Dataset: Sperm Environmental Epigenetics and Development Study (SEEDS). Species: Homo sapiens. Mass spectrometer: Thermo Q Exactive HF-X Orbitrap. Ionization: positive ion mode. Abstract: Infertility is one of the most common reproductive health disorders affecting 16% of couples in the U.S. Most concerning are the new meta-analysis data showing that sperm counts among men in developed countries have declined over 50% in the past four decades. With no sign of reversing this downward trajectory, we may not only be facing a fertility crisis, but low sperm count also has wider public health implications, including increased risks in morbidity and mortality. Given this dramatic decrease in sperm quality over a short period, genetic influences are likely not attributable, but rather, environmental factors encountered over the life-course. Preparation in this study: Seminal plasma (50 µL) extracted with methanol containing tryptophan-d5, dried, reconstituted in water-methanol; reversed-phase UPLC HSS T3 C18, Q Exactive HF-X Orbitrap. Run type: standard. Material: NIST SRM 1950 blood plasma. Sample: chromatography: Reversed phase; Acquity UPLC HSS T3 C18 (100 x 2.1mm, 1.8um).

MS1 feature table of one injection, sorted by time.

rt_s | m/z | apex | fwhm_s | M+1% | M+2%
384 | 142.0864 | 1.4e5 | 27 | - | -
384 | 162.0157 | 1.4e5 | 23 | - | -
386 | 139.0699 | 2.6e5 | 26 | - | -
386 | 151.0755 | 1.9e5 | 9 | - | -
386 | 227.0890 | 1.9e5 | 7 | - | -
386 | 158.0871 | 1.8e5 | 78 | - | -
386 | 116.1435 | 1.8e5 | 17 | - | -
386 | 213.0007 | 1.7e5 | 88 | - | -
386 | 113.1075 | 1.6e5 | 41 | - | -
386 | 105.0398 | 1.5e5 | 18 | - | -
387 | 166.9850 | 1.2e7 | 41 | - | -
387 | 91.0391 | 8.0e6 | 149 | - | -
387 | 136.9897 | 6.9e6 | 27 | - | -
387 | 127.0348 | 6.0e6 | 23 | - | -
387 | 125.0391 | 5.8e6 | 273 | - | -
387 | 171.0993 | 5.3e6 | 17 | 7 | -
387 | 205.0120 | 7.2e5 | 412 | - | -
387 | 181.0496 | 3.2e5 | 52 | - | -
387 | 139.0704 | 2.1e5 | 20 | - | -
387 | 186.9912 | 1.8e5 | 21 | - | -
389 | 153.0548 | 4.2e6 | 6 | - | -
389 | 349.1833 | 3.9e6 | 4 | - | -
389 | 172.0369 | 1.4e5 | 9 | - | -
390 | 121.0285 | 2.8e6 | 5 | - | -
390 | 153.0704 | 1.4e5 | 11 | - | -
392 | 146.0602 | 3.1e6 | 5 | - | -
392 | 137.0598 | 5.2e5 | 6 | - | -
393 | 160.1334 | 7.1e6 | 6 | - | -
393 | 155.0680 | 1.0e6 | 8 | - | -
393 | 239.1254 | 5.5e5 | 8 | - | -
393 | 183.1018 | 3.0e5 | 71 | - | -
393 | 107.0017 | 2.8e5 | 314 | - | -
393 | 174.1279 | 1.9e5 | 101 | - | -
393 | 112.0394 | 1.6e5 | 34 | - | -
393 | 117.1023 | 1.5e5 | 12 | - | -
393 | 141.0660 | 1.5e5 | 23 | - | -
393 | 157.0860 | 1.5e5 | 8 | - | -
395 | 127.0755 | 5.5e5 | 69 | - | -
395 | 136.0484 | 1.5e5 | 18 | - | -
395 | 182.0418 | 1.4e5 | 14 | - | -
